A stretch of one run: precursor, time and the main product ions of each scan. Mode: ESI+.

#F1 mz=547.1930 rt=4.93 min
DOMINANT (50-100%): 337.1060
MINOR (5-20%): 233.0783 338.1035
TRACE (0-5%): 160.9874 233.0050 233.0444 234.0597 235.0809 309.1191 339.1064 377.8715 433.9489

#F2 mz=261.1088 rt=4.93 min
DOMINANT (50-100%): 149.0092 223.0467 226.1605
MAJOR (20-50%): 205.0300
MINOR (5-20%): 243.1423

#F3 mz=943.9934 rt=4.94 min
DOMINANT (50-100%): 943.9866
MAJOR (20-50%): 286.0696 337.1091 337.9127 347.2073 365.1680 366.1070 413.9891 663.3600 746.0876
MINOR (5-20%): 338.1057 339.7899 365.1354 442.4934 511.1549 633.9991 664.3513 701.1804 708.1514 836.4709 885.2952 928.0317

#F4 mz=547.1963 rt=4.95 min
DOMINANT (50-100%): 337.1039
MINOR (5-20%): 233.0807 338.1085 339.1060
TRACE (0-5%): 149.0648 233.0598 307.2000 338.0356 365.1273 408.0569 526.5011

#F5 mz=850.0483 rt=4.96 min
DOMINANT (50-100%): 808.0004
MAJOR (20-50%): 809.0120 850.0436
MINOR (5-20%): 176.9734 236.9511 245.9288 248.9072 257.9411 337.9389 340.9194 431.9306 451.9598 563.9997 607.0872 657.9562 675.9672
TRACE (0-5%): 226.9027 227.9245 357.9618 412.9567 436.9637 675.8563

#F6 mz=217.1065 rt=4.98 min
DOMINANT (50-100%): 105.0322 178.9973 215.0212
MAJOR (20-50%): 106.0380 160.9966 171.0974 181.0984 190.0494 195.0582 197.0112 203.0871

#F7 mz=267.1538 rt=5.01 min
DOMINANT (50-100%): 267.1573
MINOR (5-20%): 105.0310 187.1384 209.0959 209.1158 213.1523 222.0793 223.0619 239.1453 243.0586 247.1923 249.1796 262.0918 265.2322
TRACE (0-5%): 248.1529

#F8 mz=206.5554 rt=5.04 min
DOMINANT (50-100%): 105.0314
MAJOR (20-50%): 160.9851 184.9770
MINOR (5-20%): 101.0808

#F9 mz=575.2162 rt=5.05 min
DOMINANT (50-100%): 365.1361
MAJOR (20-50%): 337.1061 366.1507
MINOR (5-20%): 224.9717 233.0440 261.0098 261.0353 261.0884 261.1166 262.1111 278.9757 311.0536 338.0002 338.1073 339.1927 339.2308 356.0022 365.0708 365.2204 485.1613 539.1534 573.1403

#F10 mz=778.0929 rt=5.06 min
DOMINANT (50-100%): 693.9939
MAJOR (20-50%): 169.0956 357.9096 572.8605 693.9409 694.9982 736.0611
MINOR (5-20%): 209.1215 221.9093 233.0771 235.9689 263.9229 322.8817 365.1302 391.0941 409.9304 429.9818 561.9279 625.2155 674.8259 685.4157 736.0017

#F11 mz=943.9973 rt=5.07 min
DOMINANT (50-100%): 943.9951
MINOR (5-20%): 239.0339 280.0305 291.1600 339.1227 377.9608 391.0677 400.9906 406.9057 407.0524 425.2668 451.9913 452.9946 480.4772 567.1676 616.8268 663.3037 717.2303 812.0475 817.0535
TRACE (0-5%): 709.2046 763.5013

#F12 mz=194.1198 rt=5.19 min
DOMINANT (50-100%): 194.1198
MINOR (5-20%): 104.9794 151.9357 167.0622 167.0778 176.0670

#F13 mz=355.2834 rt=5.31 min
DOMINANT (50-100%): 355.2835
MAJOR (20-50%): 144.1338 301.1361 313.3112 332.1451 333.3080
MINOR (5-20%): 151.1158 269.0813 285.1763 287.0571 314.3079 326.3192 331.3073 353.0259

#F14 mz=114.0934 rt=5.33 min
DOMINANT (50-100%): 114.0935

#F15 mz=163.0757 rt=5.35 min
DOMINANT (50-100%): 163.0749
MAJOR (20-50%): 105.0362

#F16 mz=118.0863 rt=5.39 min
DOMINANT (50-100%): 118.0871
MINOR (5-20%): 113.9636

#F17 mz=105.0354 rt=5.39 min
DOMINANT (50-100%): 105.0333
MAJOR (20-50%): 105.0122
MINOR (5-20%): 105.0716

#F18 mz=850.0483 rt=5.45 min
DOMINANT (50-100%): 807.9986 850.0459
MAJOR (20-50%): 809.0033
MINOR (5-20%): 227.9230 233.9457 236.9521 245.9234 247.8939 298.9198 319.9413 328.9531 339.9426 365.1487 391.9279 409.0429 412.8864 543.9612 635.1652 635.9469 655.9756 675.9857 807.7629

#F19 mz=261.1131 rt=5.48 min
DOMINANT (50-100%): 166.9811 221.0370 231.2309

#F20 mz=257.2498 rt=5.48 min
DOMINANT (50-100%): 257.2501
MAJOR (20-50%): 135.0796 181.1324
MINOR (5-20%): 141.0846 167.1273 184.1681 221.1867 239.1257 239.2245 250.9257

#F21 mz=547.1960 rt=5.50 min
DOMINANT (50-100%): 337.1049
MAJOR (20-50%): 338.1106
MINOR (5-20%): 233.0777
TRACE (0-5%): 115.9594 127.8746 160.9885 179.0473 217.0425 234.9794 267.1653 334.0663 335.1746 336.1741 338.0609 339.0814 339.1242 342.1666 362.9427 385.0636 393.1244 399.1180 463.1866

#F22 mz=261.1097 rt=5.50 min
DOMINANT (50-100%): 105.0818 186.9762

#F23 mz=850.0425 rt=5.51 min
DOMINANT (50-100%): 808.0016
MAJOR (20-50%): 850.0399
MINOR (5-20%): 175.9921 228.9153 248.9129 328.9603 471.9550 486.1408 563.9671 573.3024 583.9625 807.7873 809.0188
TRACE (0-5%): 234.1970 255.9588 304.9188 329.9700 340.9750 366.1340 431.9831 543.8704 809.9982

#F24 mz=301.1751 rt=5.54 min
DOMINANT (50-100%): 301.1775
MINOR (5-20%): 163.1363 239.0039
TRACE (0-5%): 164.1520 253.1947

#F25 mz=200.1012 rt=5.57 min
DOMINANT (50-100%): 156.0776 164.9894 177.0460 177.0654 181.1193 186.0970
MAJOR (20-50%): 126.9325 181.1588
MINOR (5-20%): 171.0750

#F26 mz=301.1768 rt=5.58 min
DOMINANT (50-100%): 301.1764
MINOR (5-20%): 145.0940 181.9909 263.8555 267.0886 276.0823 276.2643 280.1007 283.0310 295.8885 297.0963
TRACE (0-5%): 209.1586 233.0633 246.0634 299.1812 299.2700

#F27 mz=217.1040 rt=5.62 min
DOMINANT (50-100%): 105.0330 217.1057
MAJOR (20-50%): 99.0725 105.0147 106.0375 160.9589 176.0594 196.9953 199.1453
MINOR (5-20%): 161.0037 181.0062 183.0097 197.0258 203.0049 215.0062

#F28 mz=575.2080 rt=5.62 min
DOMINANT (50-100%): 337.1071 365.1360
MAJOR (20-50%): 233.0807 261.1070 365.0833 366.1408
MINOR (5-20%): 135.1230 233.0458 234.9998 262.0325 267.0181 289.1376 332.9767 338.0901 338.1162 339.2202 366.0756 381.0300 391.0280 408.0344 416.0471 455.2522

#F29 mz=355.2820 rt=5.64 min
DOMINANT (50-100%): 177.0868 188.9924 232.9050 274.1749 283.0195 294.1359 312.1725 315.0449 321.1681 331.0489
MAJOR (20-50%): 222.2249 229.0223 313.3116 331.7324 349.3111

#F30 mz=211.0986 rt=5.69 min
DOMINANT (50-100%): 149.0616
MAJOR (20-50%): 105.0357
MINOR (5-20%): 81.0673 105.0120
TRACE (0-5%): 165.1596

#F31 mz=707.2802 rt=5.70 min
DOMINANT (50-100%): 365.1348
MAJOR (20-50%): 337.0910 366.1323
MINOR (5-20%): 247.0824 309.1075 327.1339 337.0518 338.1072 361.1962 366.0676 373.0553 396.0398 403.0841 524.9756 553.0445 704.9683 705.1080 707.2865
TRACE (0-5%): 366.2490 410.9223 434.0726 495.1530

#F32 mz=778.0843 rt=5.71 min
DOMINANT (50-100%): 693.9295 693.9712 736.0448
MAJOR (20-50%): 210.9049 243.9252 337.1003 429.9236 465.1797 541.9614 562.9853 693.8556 694.9808 695.0222 696.0037 778.0926
MINOR (5-20%): 208.9118 338.1132 339.2064 485.0892 561.9632 693.8282 733.0121

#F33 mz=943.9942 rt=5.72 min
DOMINANT (50-100%): 250.0510 251.0587 337.0863 366.1504 382.1737 405.0010 434.0754 443.2174 451.7862 456.9634 459.1311 577.2462 601.1675 609.9099 642.0612 663.3081 685.9282 699.1253 768.9799 790.9363 898.6938 923.9113

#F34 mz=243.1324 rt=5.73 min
DOMINANT (50-100%): 243.1335
MAJOR (20-50%): 95.0899 105.0713 157.0865
MINOR (5-20%): 126.1045 165.0726 191.1458 198.0840

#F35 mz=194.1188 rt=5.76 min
DOMINANT (50-100%): 121.1030

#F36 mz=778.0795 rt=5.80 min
DOMINANT (50-100%): 693.9777 778.0897
MAJOR (20-50%): 226.9155 246.9154 257.0082 262.9854 267.0255 268.9956 337.1020 358.9219 363.0582 368.9505 395.0349 491.3036 516.2818 571.0230 736.0486
MINOR (5-20%): 391.0877 411.9813 541.9062 541.9949 739.2436

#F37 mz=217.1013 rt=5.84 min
DOMINANT (50-100%): 105.0344
MAJOR (20-50%): 195.0345 197.0138 215.0148
MINOR (5-20%): 106.0401 195.2494

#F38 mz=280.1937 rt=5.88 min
DOMINANT (50-100%): 280.1915
MAJOR (20-50%): 224.1286
MINOR (5-20%): 80.9507 191.1838 195.0818 201.1487 223.0807 225.1182 226.1295 235.2869 246.2377
TRACE (0-5%): 164.1065 245.1978 261.1936 263.2308

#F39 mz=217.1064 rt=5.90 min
DOMINANT (50-100%): 217.1031
MAJOR (20-50%): 105.0348 160.9921 197.0001 215.0217
MINOR (5-20%): 183.1424 190.0397

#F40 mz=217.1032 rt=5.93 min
DOMINANT (50-100%): 105.0326 217.1031
MINOR (5-20%): 160.9879 160.9991 172.0938 177.0063 178.9892 197.0005 215.0236

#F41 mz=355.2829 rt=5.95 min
DOMINANT (50-100%): 331.2996 333.3094
MAJOR (20-50%): 111.1120 127.0640 165.0924 182.1180 200.1112 234.0909 243.1368 243.8201 252.2788 262.1223 295.0904 309.0733 309.9843 313.1967 313.2827 314.2918 316.1091 330.2269 349.3094 353.0540

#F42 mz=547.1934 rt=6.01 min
DOMINANT (50-100%): 337.1058
MAJOR (20-50%): 338.1074
MINOR (5-20%): 233.0737 337.0249
TRACE (0-5%): 115.9633 186.0244 234.0789 246.9100 250.9103 273.0483 301.1703 312.1906 320.9341 337.1853 337.9576 338.0482 339.1167 379.1210 407.9984 439.0935 451.0537 467.1558

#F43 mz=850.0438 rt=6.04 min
DOMINANT (50-100%): 807.9962
MAJOR (20-50%): 808.9961 850.0505
MINOR (5-20%): 226.9506 229.9107 236.9514 249.1957 340.9207 408.9904 431.9516 451.9474 460.9980 480.9896 548.8730 563.9401 635.9766 675.9037 675.9645 675.9952 696.0034 807.8422 807.8876

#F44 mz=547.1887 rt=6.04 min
DOMINANT (50-100%): 337.1024
MAJOR (20-50%): 233.0743
MINOR (5-20%): 311.1605 337.0217 337.0481 338.0731 338.1121
TRACE (0-5%): 130.9886 196.9952 233.0248 250.9077 303.1538 311.1974 313.2001 321.9136 339.0956 353.1094 431.9545 467.0771 525.1186 545.0854

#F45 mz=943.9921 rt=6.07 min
DOMINANT (50-100%): 943.9901
MAJOR (20-50%): 345.1793 406.1237 537.1292 603.1176 610.3054 663.2619 689.2772
MINOR (5-20%): 279.1719 337.0976 347.2611 360.1963 420.7092 426.1526 443.9572 507.2438 625.4578 660.9473 683.4288 695.1178 702.1713 905.2450

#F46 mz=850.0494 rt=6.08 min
DOMINANT (50-100%): 807.9881
MAJOR (20-50%): 675.9908 850.0493
MINOR (5-20%): 227.9241 228.9180 246.9308 248.9172 299.9177 325.1625 339.2082 340.8984 359.0371 415.2124 543.9741 563.9355 628.0123 656.9767 675.9529 676.9745 807.8117 807.8884 809.0143

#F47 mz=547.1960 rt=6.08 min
DOMINANT (50-100%): 337.1012
MAJOR (20-50%): 338.1085
MINOR (5-20%): 233.0845
TRACE (0-5%): 160.9760 257.0559 330.2059 338.0557 366.1016 407.0385 432.9269 454.2055 513.1344

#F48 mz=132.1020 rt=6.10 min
DOMINANT (50-100%): 132.1005
MAJOR (20-50%): 86.1014
MINOR (5-20%): 113.9492

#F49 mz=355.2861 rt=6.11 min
DOMINANT (50-100%): 163.0726 207.1364 235.0801 264.9219 267.0507 313.1636 313.2714 331.3111 332.2989 349.2947 353.1712 353.2051
MAJOR (20-50%): 107.0713 135.0863 139.9518 331.2134 332.2577

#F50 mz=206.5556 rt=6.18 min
DOMINANT (50-100%): 105.0352
MINOR (5-20%): 105.1698 107.0938 174.2864

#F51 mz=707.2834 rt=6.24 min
DOMINANT (50-100%): 365.1321
MAJOR (20-50%): 365.0737 366.1384
MINOR (5-20%): 337.1038 338.0952 366.0700 367.1357 407.0403 579.9473
TRACE (0-5%): 160.9825 237.0755 244.0993 297.1035 316.1289 335.2171 339.1212 367.1821 368.1172 391.0496 393.1944 395.0638 579.9919

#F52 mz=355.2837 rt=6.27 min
DOMINANT (50-100%): 331.3000 355.2800
MAJOR (20-50%): 332.0919
MINOR (5-20%): 85.1064 125.0633 222.0593 229.1533 232.1113 257.1025 269.1676 275.1450 287.0954 299.1286 317.0496 332.3011 333.3059 333.7127 337.2468 339.2125 352.1474 353.0711 353.2786

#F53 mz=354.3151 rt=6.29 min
DOMINANT (50-100%): 313.2953 331.3020
MAJOR (20-50%): 95.0216 111.0612 114.9697 147.0841 149.0675 221.1199 251.9605 255.1824 334.8291 352.3125
MINOR (5-20%): 81.0669 267.2312

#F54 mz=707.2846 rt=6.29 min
DOMINANT (50-100%): 365.1287
MAJOR (20-50%): 337.1026 366.1396
MINOR (5-20%): 228.1833 268.1619 337.0574 338.1113 366.2132 367.1221 368.4178 386.4743 389.0410 391.2126 403.0297 409.0519 410.0531 413.2211 498.3206 507.3252 507.9722 622.0598 705.2869

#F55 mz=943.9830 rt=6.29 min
DOMINANT (50-100%): 943.9942
MAJOR (20-50%): 337.0816 637.9534
MINOR (5-20%): 173.0925 190.9221 216.1471 237.1599 260.9293 272.9316 300.1228 314.1037 407.0665 418.6697 465.0130 468.6784 489.1875 586.2952 629.0000 638.2467 749.1883 823.2365 940.4517

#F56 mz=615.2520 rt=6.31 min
DOMINANT (50-100%): 337.0993
MAJOR (20-50%): 337.0382 338.1115
MINOR (5-20%): 233.0779 239.2371 305.1117 319.2025 336.8814 339.1078 355.0915 375.8559 405.1638 407.0560 430.9817 481.1064 501.0473 573.2716 585.0214 595.4861 613.1404
TRACE (0-5%): 466.3304

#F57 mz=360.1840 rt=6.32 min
DOMINANT (50-100%): 163.0776
MINOR (5-20%): 105.0023 105.0329 121.0201 164.0473 164.0820 211.0934 248.1340 256.2374 266.9987 315.8156 337.2021 339.2126 358.1816
TRACE (0-5%): 155.1769

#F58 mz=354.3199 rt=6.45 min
DOMINANT (50-100%): 331.2930 354.3163
MAJOR (20-50%): 172.0484 181.0732 223.0505 234.0827 253.2214 286.0812 299.1859 313.2836 332.3223
MINOR (5-20%): 234.9527 327.0048 332.2997 333.0611

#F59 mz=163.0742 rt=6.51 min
DOMINANT (50-100%): 163.0766
MINOR (5-20%): 105.0321

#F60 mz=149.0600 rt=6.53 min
DOMINANT (50-100%): 149.0583
MINOR (5-20%): 105.0343

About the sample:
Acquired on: maXis
Sample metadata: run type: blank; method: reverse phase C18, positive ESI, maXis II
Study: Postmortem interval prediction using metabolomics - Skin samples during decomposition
